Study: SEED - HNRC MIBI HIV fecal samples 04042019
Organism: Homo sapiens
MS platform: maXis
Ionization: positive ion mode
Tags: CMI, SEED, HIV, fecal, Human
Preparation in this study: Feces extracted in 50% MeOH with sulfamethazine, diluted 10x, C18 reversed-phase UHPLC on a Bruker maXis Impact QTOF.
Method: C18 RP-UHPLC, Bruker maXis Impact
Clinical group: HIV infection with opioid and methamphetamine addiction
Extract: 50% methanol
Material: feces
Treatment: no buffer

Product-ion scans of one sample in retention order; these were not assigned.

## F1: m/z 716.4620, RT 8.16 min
89.0615(42)
117.0916(42)
133.0851(50)
135.0981(33)
144.0776(29)
180.1033(29)
221.1388(32)
713.4392(84)
714.4503(48)
716.4580(1000)

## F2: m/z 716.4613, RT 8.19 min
89.0581(131)
124.0784(47)
301.2166(47)
672.4355(55)
713.4446(139)
714.4540(74)
716.4616(1000)

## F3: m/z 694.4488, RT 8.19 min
133.0837(56)
144.0745(29)
177.1116(61)
301.2098(46)
692.5185(41)
694.4468(1000)

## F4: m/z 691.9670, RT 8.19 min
89.0592(711)
124.0786(636)
133.0880(1000)
689.4924(859)

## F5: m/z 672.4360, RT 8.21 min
89.0586(66)
124.0786(28)
128.9496(30)
133.0840(47)
144.0730(34)
421.2397(33)
559.1348(27)
669.4174(84)
669.7585(52)
670.0937(37)
670.4327(99)
672.4330(1000)

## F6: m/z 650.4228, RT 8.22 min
89.0605(23)
133.0877(31)
301.2107(23)
375.2092(22)
647.4128(26)
650.4191(1000)

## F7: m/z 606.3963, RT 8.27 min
166.0830(29)
606.3938(1000)

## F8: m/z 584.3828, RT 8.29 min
89.0576(62)
184.8873(42)
581.3672(142)
582.3716(81)
584.3795(1000)

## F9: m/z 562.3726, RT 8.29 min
144.0731(44)
184.1662(60)
184.8871(51)
559.1264(135)
560.1312(140)
562.3688(1000)

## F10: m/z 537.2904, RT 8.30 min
95.0835(50)
111.1156(38)
120.9621(47)
223.0617(42)
281.0493(45)
299.0616(53)
311.2124(38)
435.2548(50)
437.2686(47)
447.2221(80)
449.2320(51)
506.2311(51)
508.2585(65)
509.2530(41)
509.3036(76)
535.2709(650)
535.3242(59)
537.2859(1000)

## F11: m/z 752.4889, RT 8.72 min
117.0898(85)
133.0832(78)
166.0903(36)
175.1305(41)
177.1135(39)
221.1374(38)
633.3922(38)
749.4670(62)
752.4897(1000)

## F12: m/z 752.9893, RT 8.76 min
87.0435(211)
89.0599(187)
115.0740(129)
117.0890(139)
133.0861(326)
144.0779(145)
177.1132(229)
233.1742(107)
489.6781(92)
613.3581(115)
750.5005(175)
751.0177(98)
751.4600(92)
752.9886(1000)

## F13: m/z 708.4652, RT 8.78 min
73.0287(23)
80.0551(21)
87.0438(34)
89.0590(61)
99.0802(29)
133.0860(39)
144.0752(41)
157.1194(22)
166.0883(21)
177.1128(39)
581.3691(22)
593.3477(24)
705.4647(21)
708.4617(1000)

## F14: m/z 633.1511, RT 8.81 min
184.8886(37)
223.0616(74)
224.0631(43)
225.0610(69)
266.9967(71)
268.0004(60)
268.9968(78)
281.0483(83)
283.0470(43)
285.0073(39)
287.0083(54)
301.0550(53)
333.1159(43)
355.0706(141)
356.0720(161)
357.0682(216)
358.0671(70)
359.0302(42)
371.1005(33)
373.0926(34)
431.0803(31)
633.1496(1000)

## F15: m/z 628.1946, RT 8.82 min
73.0461(133)
149.0440(80)
207.0325(105)
223.0621(491)
224.0628(83)
225.0419(180)
266.9991(315)
268.0002(126)
281.0520(299)
282.0507(97)
285.0095(202)
286.0082(83)
299.0595(220)
341.0177(220)
355.0681(1000)
356.0715(362)
357.0677(262)
359.0261(128)
371.1014(231)
372.1000(74)
429.0896(75)
625.3923(110)

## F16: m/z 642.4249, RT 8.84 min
133.0856(41)
177.1083(35)
184.8899(27)
639.4144(238)
639.6553(72)
639.7424(170)
639.9165(52)
640.0778(119)
640.4085(58)
640.5685(32)
640.6479(31)
642.4241(1000)

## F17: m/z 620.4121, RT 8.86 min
125.9908(51)
269.9349(54)
290.9279(63)
291.9388(49)
331.9532(98)
351.9592(112)
352.9454(57)
373.9625(71)
391.9707(57)
393.9695(254)
413.9762(112)
415.9706(138)
416.9541(43)
455.9866(154)
457.9753(46)
475.9936(220)
477.9869(418)
540.0062(1000)
541.0082(116)
558.0148(354)
617.6329(45)
620.4131(427)

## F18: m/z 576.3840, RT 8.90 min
126.0383(40)
184.8898(47)
521.3673(41)
573.3935(53)
576.3842(1000)

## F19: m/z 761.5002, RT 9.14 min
117.0908(87)
184.0744(67)
210.1130(92)
233.1741(72)
446.7172(75)
705.4547(58)
715.9584(71)
716.4637(82)
716.7111(88)
749.4730(65)
757.5696(93)
758.4930(72)
758.5652(79)
759.9874(73)
761.4946(1000)

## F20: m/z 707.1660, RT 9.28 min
223.0635(31)
281.0489(28)
282.0476(35)
283.0458(25)
285.0105(30)
299.0645(32)
300.0629(25)
355.0707(58)
356.0714(34)
357.0673(60)
358.0692(36)
359.0645(24)
373.0959(31)
401.2989(28)
427.3161(32)
430.0862(32)
431.0918(39)
703.4719(25)
704.9508(47)
705.2015(91)
705.4548(56)
707.1679(1000)

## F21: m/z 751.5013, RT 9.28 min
99.0821(717)
164.9175(1000)
184.8912(806)
427.3137(669)
440.7606(613)
659.4042(637)
730.9670(798)
742.2285(669)

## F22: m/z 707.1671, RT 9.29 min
115.0780(34)
252.2698(40)
270.2794(32)
282.0546(39)
283.0470(37)
285.0130(33)
287.0007(33)
342.0165(41)
343.0179(38)
355.0684(75)
356.0672(73)
357.0684(74)
361.0249(40)
524.5040(157)
525.5035(50)
534.3235(35)
542.5150(68)
703.4579(37)
704.9616(39)
705.1968(121)
705.4574(72)
707.1673(1000)

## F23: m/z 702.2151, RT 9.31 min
149.0470(77)
223.0637(128)
252.2682(201)
267.0103(77)
270.2789(116)
272.2579(110)
281.0491(125)
285.0096(80)
299.0651(116)
355.0695(478)
356.0724(135)
357.0675(93)
359.0283(149)
371.1041(110)
429.0860(89)
506.4828(94)
524.5031(1000)
525.5076(227)
542.5132(418)
543.5182(168)
660.9160(126)
684.4305(69)

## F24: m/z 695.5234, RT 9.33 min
82.9443(18)
89.0617(26)
117.0872(15)
142.9380(28)
166.0929(14)
337.2380(16)
395.2511(28)
661.4133(14)
662.6278(18)
692.1001(22)
692.4408(18)
693.1193(25)
693.4514(24)
693.9442(57)
695.5234(1000)

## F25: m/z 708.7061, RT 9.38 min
89.0578(53)
99.0814(63)
175.1336(80)
184.8904(150)
242.8450(53)
284.8104(62)
525.5150(98)
543.5222(61)
707.1653(369)
708.7064(1000)

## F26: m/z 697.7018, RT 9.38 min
89.0573(50)
115.0756(49)
133.0834(87)
144.0737(58)
166.0885(84)
175.1304(69)
188.1013(46)
355.0698(96)
395.2429(48)
447.2646(63)
505.3035(82)
660.9174(47)
686.9490(54)
694.1444(46)
694.2062(64)
694.5098(506)
695.5225(299)
695.6057(46)
697.6991(1000)

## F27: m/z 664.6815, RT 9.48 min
117.0924(112)
175.1327(107)
184.8878(137)
284.8158(170)
447.2895(124)
542.3461(112)
662.5936(131)
664.6783(1000)

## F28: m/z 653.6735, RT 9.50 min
232.1279(50)
282.2836(80)
284.8134(76)
415.3136(165)
441.2534(63)
650.4266(61)
653.6712(1000)

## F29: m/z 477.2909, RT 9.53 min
82.9440(50)
91.0513(90)
147.1167(113)
184.8863(54)
242.8477(91)
252.9921(41)
253.0424(1000)
254.0456(147)
255.0522(40)
271.0504(46)
309.1047(660)
310.1048(52)
327.1174(39)
365.1661(395)
366.1692(89)
415.3189(45)
461.2586(41)

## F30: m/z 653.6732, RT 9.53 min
133.0863(95)
184.8877(100)
313.1964(66)
416.3163(68)
447.3026(50)
642.6645(61)
650.4274(59)
650.4691(65)
653.6719(1000)

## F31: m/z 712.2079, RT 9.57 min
89.0591(54)
115.0740(34)
175.1331(40)
177.1127(60)
264.2673(35)
355.2602(57)
363.2033(35)
391.2290(44)
461.2822(45)
504.6618(44)
587.5447(38)
700.9404(55)
701.2063(58)
709.1639(72)
709.2104(44)
710.1665(90)
710.5513(41)
712.2097(1000)

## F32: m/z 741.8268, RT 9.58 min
173.0800(47)
226.9512(50)
700.9485(136)
701.1987(234)
701.4513(124)
701.7060(160)
722.9586(59)
723.2145(159)
723.4634(157)
723.7258(52)
738.5534(70)
738.6606(66)
741.8257(1000)

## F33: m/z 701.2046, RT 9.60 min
117.0912(52)
166.0903(51)
264.2709(75)
281.0507(58)
349.1808(47)
355.0723(59)
393.2077(41)
447.7139(45)
505.3336(43)
508.6747(35)
680.5955(72)
697.4547(131)
697.5323(124)
697.6970(56)
697.7980(265)
698.1284(315)
698.4716(204)
698.5352(160)
698.8027(57)
699.1340(58)
699.5398(76)
701.2021(1000)

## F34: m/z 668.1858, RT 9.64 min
95.0861(78)
117.0889(110)
119.0865(78)
162.9015(78)
184.8864(76)
242.8457(78)
284.8131(211)
357.2714(153)
548.4634(74)
631.4160(75)
633.4524(124)
654.1597(78)
664.5939(160)
664.6724(99)
664.9282(145)
665.4127(94)
665.6027(388)
666.6041(119)
668.1805(1000)

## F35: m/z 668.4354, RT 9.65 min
177.1086(45)
284.8138(97)
381.2339(41)
434.2371(37)
609.3610(37)
633.4480(47)
664.9373(44)
665.1810(46)
665.4260(63)
665.6056(176)
668.4356(1000)

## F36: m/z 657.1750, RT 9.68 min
82.9436(55)
115.0770(59)
133.0881(62)
144.0733(49)
166.0909(54)
414.2958(60)
534.3478(71)
653.7723(76)
653.9297(72)
654.1074(204)
654.4417(61)
654.7809(73)
655.3879(63)
657.1742(1000)

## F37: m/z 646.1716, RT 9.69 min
140.9018(62)
184.8891(209)
587.5527(53)
591.8986(47)
643.4918(62)
644.1576(54)
644.3860(55)
644.5992(54)
646.1718(1000)

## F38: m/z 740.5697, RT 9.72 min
147.0633(168)
149.0442(88)
221.0821(90)
239.0946(103)
281.0499(383)
282.0534(97)
299.0633(309)
300.0606(161)
341.0188(139)
359.0254(200)
415.0385(147)
429.3313(177)
430.3327(75)
726.4672(70)
726.7258(105)
737.4756(505)
737.7274(772)
737.9764(699)
738.2253(436)
738.4754(247)
738.7321(141)
740.5638(1000)

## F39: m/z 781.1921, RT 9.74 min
223.0648(72)
224.0639(37)
281.0466(61)
283.0493(38)
299.0589(65)
300.0614(33)
301.0561(51)
341.0202(60)
342.0186(37)
343.0104(47)
355.0716(137)
356.0686(101)
357.0682(149)
358.0674(32)
359.0268(50)
372.1023(47)
373.1023(50)
429.3309(54)
431.0874(50)
737.4680(35)
737.7260(36)
781.1877(1000)

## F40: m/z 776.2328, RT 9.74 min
223.0619(251)
225.0410(84)
267.0007(183)
281.0506(407)
282.0502(113)
285.0103(241)
297.0814(98)
299.0609(254)
300.0620(108)
341.0142(250)
342.0150(94)
355.0699(1000)
356.0685(283)
357.0626(151)
359.0266(301)
371.0988(316)
429.0851(194)
430.0918(87)
445.1225(91)
737.7192(114)
737.9764(111)
774.5056(80)

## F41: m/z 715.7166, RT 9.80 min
99.0793(61)
108.0841(69)
144.0757(95)
159.1171(61)
166.0948(62)
177.1118(73)
284.8156(86)
321.2567(64)
339.2724(87)
414.2973(200)
415.2963(113)
429.3342(218)
430.3338(103)
512.8244(69)
671.6861(100)
679.2047(62)
704.4510(64)
704.7047(78)
712.1364(134)
712.4711(104)
713.4482(231)
715.7109(1000)

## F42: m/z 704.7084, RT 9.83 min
82.9429(47)
144.0734(67)
175.1274(50)
266.9917(39)
284.2966(51)
355.0698(45)
377.2160(42)
522.5274(116)
564.4950(80)
565.4937(42)
580.4608(38)
628.4110(47)
660.6757(58)
670.8356(44)
684.5787(36)
693.9495(68)
701.2209(46)
702.1340(756)
702.4696(1000)
702.8036(711)
703.1360(424)
704.7062(597)

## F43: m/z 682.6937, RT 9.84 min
117.0904(132)
184.8884(58)
216.9200(71)
242.8453(71)
284.8145(85)
285.8188(46)
342.7761(79)
381.2379(45)
413.2410(51)
490.3072(46)
564.5007(170)
621.4141(56)
655.4616(159)
671.4376(52)
671.6810(55)
679.4434(107)
679.6899(80)
680.0341(49)
682.6904(1000)

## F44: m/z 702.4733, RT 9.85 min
82.9419(48)
266.2831(77)
284.2934(176)
302.3049(92)
355.0677(54)
522.5269(467)
523.5281(147)
540.5348(106)
541.5424(52)
544.6647(54)
564.4998(59)
658.7766(48)
660.4231(72)
682.4486(54)
682.6882(51)
682.9448(139)
698.9863(123)
699.4936(87)
700.4957(98)
700.6993(50)
700.9341(51)
702.4693(1000)

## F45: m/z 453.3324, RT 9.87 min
184.8866(81)
187.0367(1000)
188.0365(148)
450.2922(52)
453.3304(125)

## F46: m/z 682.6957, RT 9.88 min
115.0740(57)
175.1345(47)
184.8851(55)
226.9520(57)
342.7797(59)
389.2509(59)
429.2786(51)
433.2471(52)
438.7896(50)
447.2917(59)
496.3335(60)
497.3186(52)
554.3557(51)
563.3685(50)
655.4680(70)
679.4263(57)
679.6329(96)
679.8391(75)
680.0392(54)
680.2255(108)
680.6027(65)
682.6935(1000)

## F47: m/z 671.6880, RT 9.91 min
117.0886(106)
184.8884(64)
216.9152(51)
284.8132(79)
342.7742(99)
400.2435(86)
414.3091(64)
418.2534(60)
438.2809(65)
662.0281(68)
668.4469(55)
668.9454(54)
669.4188(383)
671.6881(1000)

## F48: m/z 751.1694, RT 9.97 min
80.9465(71)
99.0802(35)
175.1335(28)
242.8480(30)
256.8207(29)
284.8163(52)
578.5162(38)
707.9554(102)
708.2065(125)
708.4633(130)
708.7105(51)
718.9636(44)
719.4555(28)
730.4800(34)
737.4987(39)
747.4805(38)
748.2211(31)
751.1684(1000)

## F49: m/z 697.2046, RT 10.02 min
99.0787(53)
117.0930(51)
133.0846(71)
216.9204(89)
229.1969(52)
242.8481(46)
339.2689(52)
389.2302(46)
414.2996(191)
415.3068(84)
427.2541(70)
443.3449(78)
444.3488(46)
446.2821(55)
578.5121(116)
669.4778(326)
670.4740(56)
693.4748(52)
693.6988(74)
693.9452(90)
694.2016(60)
697.2066(1000)

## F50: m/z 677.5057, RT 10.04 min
99.0823(23)
117.0899(22)
216.9192(27)
342.7762(21)
348.2500(24)
417.2816(33)
435.2780(113)
436.2858(30)
572.4665(32)
590.4760(142)
591.4865(45)
592.4658(19)
644.2119(21)
659.4913(21)
664.4313(22)
674.5195(22)
674.9354(135)
675.1900(259)
675.4374(215)
675.6889(129)
675.9415(85)
677.5095(1000)

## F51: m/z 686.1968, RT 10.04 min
218.9174(39)
371.2380(42)
467.2880(49)
504.3219(45)
648.4569(42)
682.5777(48)
682.6902(61)
686.1980(1000)

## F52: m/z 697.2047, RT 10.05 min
107.0874(63)
158.0795(50)
175.1333(81)
190.9020(58)
215.1786(76)
339.2695(120)
389.2533(62)
414.2984(171)
415.3044(46)
427.2560(187)
457.2702(51)
477.2962(47)
578.5104(247)
579.5147(79)
669.4799(203)
670.4752(102)
682.4446(53)
682.9156(49)
686.1983(77)
686.4432(64)
694.5027(68)
697.2035(1000)

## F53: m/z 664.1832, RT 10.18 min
216.9206(133)
242.9399(51)
262.2468(73)
284.8145(86)
551.3285(53)
598.4404(66)
656.0222(65)
662.4664(80)
664.1826(1000)

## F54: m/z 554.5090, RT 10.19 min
80.9480(25)
95.0859(27)
97.1001(26)
135.1175(25)
219.2130(61)
237.2177(25)
252.2684(270)
253.2700(64)
254.2480(29)
264.2675(1000)
265.2705(169)
266.2769(46)
282.2798(175)
284.2918(26)
312.2546(44)
506.4868(29)
518.4952(44)
520.5101(36)
536.5057(47)
538.5176(44)
551.6299(66)
552.6434(40)

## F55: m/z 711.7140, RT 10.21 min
115.0748(47)
414.2898(66)
576.4903(83)
577.5135(40)
598.4318(69)
667.7032(54)
675.1843(42)
678.7044(47)
697.4532(66)
708.2109(52)
708.4608(149)
708.7153(111)
711.7126(1000)

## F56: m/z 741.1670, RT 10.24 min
117.0908(57)
233.1743(42)
342.7763(39)
457.3591(91)
576.5027(49)
577.4995(39)
678.6823(46)
696.9456(43)
700.4571(100)
700.7067(104)
700.9494(85)
701.2211(74)
711.4539(45)
722.4711(83)
722.7260(46)
722.9742(56)
737.4879(48)
737.5349(86)
738.0674(60)
738.4672(48)
739.5295(44)
741.1635(1000)

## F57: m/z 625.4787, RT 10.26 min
393.9704(49)
413.9783(21)
415.9739(33)
455.9859(26)
457.3624(35)
475.9938(38)
477.9866(52)
540.0054(155)
541.0060(34)
558.0179(57)
622.0283(1000)
623.0328(327)
623.4655(26)
625.4800(188)

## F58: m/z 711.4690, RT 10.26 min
196.8689(32)
414.2967(34)
457.3611(117)
489.3223(31)
533.3394(35)
592.5262(167)
593.5279(85)
595.4595(29)
667.4419(39)
673.4745(56)
683.5095(40)
707.9689(66)
708.1874(42)
709.1779(50)
711.4717(1000)

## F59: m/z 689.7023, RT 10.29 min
226.9526(64)
395.7620(43)
447.3007(48)
457.3665(82)
533.3394(50)
647.3640(111)
678.4475(44)
685.2729(44)
686.4478(135)
687.4390(83)
689.7037(1000)

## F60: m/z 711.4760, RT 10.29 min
414.2990(77)
457.3604(93)
505.3342(35)
592.5275(78)
593.5321(62)
673.4335(32)
673.4801(46)
708.4755(45)
709.1703(35)
711.4763(1000)

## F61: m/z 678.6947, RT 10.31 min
158.9633(77)
242.8468(55)
324.2115(74)
433.2767(60)
617.4483(293)
618.4601(235)
619.4453(67)
675.1826(109)
675.4285(56)
676.4164(64)
676.6511(56)
676.8302(132)
678.6908(1000)

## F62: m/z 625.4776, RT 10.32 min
331.9540(24)
393.9666(35)
413.9765(24)
415.9714(25)
455.9894(32)
475.9943(48)
477.9882(63)
540.0047(177)
541.0111(40)
558.0202(45)
622.0283(1000)
623.0312(300)
623.4673(22)
625.4788(151)

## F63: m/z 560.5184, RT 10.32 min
324.2752(19)
350.2777(18)
560.5229(1000)
